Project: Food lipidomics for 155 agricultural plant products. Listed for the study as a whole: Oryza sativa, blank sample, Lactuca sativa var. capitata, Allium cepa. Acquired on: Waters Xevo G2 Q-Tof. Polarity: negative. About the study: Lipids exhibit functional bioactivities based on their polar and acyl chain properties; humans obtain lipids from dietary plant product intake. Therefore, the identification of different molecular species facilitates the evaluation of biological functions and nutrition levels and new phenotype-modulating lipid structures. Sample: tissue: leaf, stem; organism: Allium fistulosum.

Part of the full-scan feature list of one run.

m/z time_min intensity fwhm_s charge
637.5205 6.35 1.0e3 4 -
746.6461 6.35 9.1e2 3 -
756.6712 6.35 1.9e3 4 1
585.5442 6.36 2.4e3 4 -
1199.8198 6.36 1.0e3 2 -
911.6919 6.36 9.5e2 5 -
746.6350 6.36 1.4e3 2 -
840.6305 6.37 9.0e2 2 -
1084.7866 6.38 1.1e3 3 -
1083.7733 6.38 9.3e2 4 1
656.5591 6.39 1.4e3 5 -
739.6632 6.40 2.3e3 4 1
728.6335 6.40 1.6e3 5 1
852.6405 6.41 1.7e3 3 1
755.6473 6.41 1.9e3 3 -
669.4500 6.41 9.4e2 14 1
738.6581 6.42 5.1e3 4 -
109.0394 6.42 1.0e3 7 -
630.5427 6.43 7.6e3 6 1
629.5164 6.47 3.7e3 4 -
571.5080 6.48 7.4e3 5 1
617.5138 6.49 6.6e3 5 1
670.4622 6.49 8.6e2 3 -
607.4870 6.51 1.1e3 5 -
219.8459 6.51 8.4e2 6 -
613.5202 6.52 6.7e3 5 1
854.6630 6.52 2.8e3 7 1
180.8399 6.53 1.6e3 6 -
587.5049 6.56 2.8e4 6 1
651.5025 6.56 9.7e2 6 -
747.4838 6.57 1.8e3 6 1
650.5002 6.57 1.1e3 7 -
740.6759 6.59 3.9e3 5 1
730.6498 6.59 1.7e3 5 1
757.6677 6.61 1.3e3 5 1
887.6946 6.64 1.1e3 3 -
639.5344 6.65 2.3e3 4 1
825.6989 6.65 2.8e3 4 1
587.5096 6.69 8.6e2 2 -
669.4561 6.70 1.3e3 1 -
158.9750 6.75 1.3e3 30 -
178.8419 6.76 4.4e3 8 -
180.8402 6.76 2.0e3 7 -
669.4485 6.76 1.6e3 7 1
176.8434 6.77 3.6e3 8 -
671.4629 6.77 1.1e3 3 1
825.6928 6.77 9.7e2 3 1
695.4690 6.78 1.1e3 5 -
100.9332 6.78 1.6e3 9 -
693.4466 6.78 1.2e3 2 -
888.6981 6.78 9.0e2 3 1
505.5002 6.78 8.2e2 1 -
221.8422 6.79 1.4e3 4 -
219.8462 6.79 1.3e3 10 -
937.5248 6.79 1.0e3 4 -
257.8166 6.79 8.2e2 2 -
671.4658 6.80 1.3e3 3 -
937.5382 6.80 9.0e2 6 -
601.5200 6.80 1.5e3 2 1
695.4584 6.81 1.0e3 2 -
158.9753 6.82 1.2e3 18 -
479.4826 6.83 3.9e3 7 -
197.8080 6.84 1.2e3 7 -
480.4830 6.84 1.8e3 3 -
199.8034 6.86 1.2e3 3 -
195.8106 6.87 1.1e3 10 -
480.4900 6.88 1.3e3 4 -
862.6181 6.89 5.9e3 4 1
669.4537 6.94 1.3e3 6 -
180.8393 6.96 9.3e2 6 -
669.4481 6.97 1.3e3 1 -
599.5412 6.98 5.9e3 4 1
643.5557 6.98 1.1e3 2 -
645.5481 6.99 6.1e3 5 1
641.5522 7.00 7.3e3 5 1
669.4557 7.00 8.8e2 2 -
669.4472 7.03 8.8e2 3 -
615.5370 7.04 3.7e3 4 -
479.4849 7.05 1.3e3 4 -
616.5393 7.05 1.8e3 5 1
109.0410 7.10 1.6e3 2 -
854.7347 7.10 9.3e2 2 -
1447.9622 7.11 1.7e3 9 -
667.5669 7.11 8.8e2 3 -
180.8385 7.12 1.3e3 4 -
853.7376 7.12 1.1e3 4 -
795.6277 7.13 1.3e3 5 1
669.4551 7.14 8.9e2 6 1
1449.9583 7.16 1.1e3 3 -
109.0394 7.18 1.3e3 6 -
1448.9677 7.18 1.3e3 14 -
818.5904 7.19 1.1e3 3 -
1447.9726 7.19 1.2e3 4 -
158.9752 7.27 1.4e3 9 -
533.5292 7.31 1.3e3 3 -
1088.8599 7.32 2.1e3 5 1
587.4628 7.34 1.2e3 4 -
176.8415 7.40 1.1e3 2 -
195.8108 7.43 8.3e2 5 -
670.5850 7.44 1.7e3 5 -
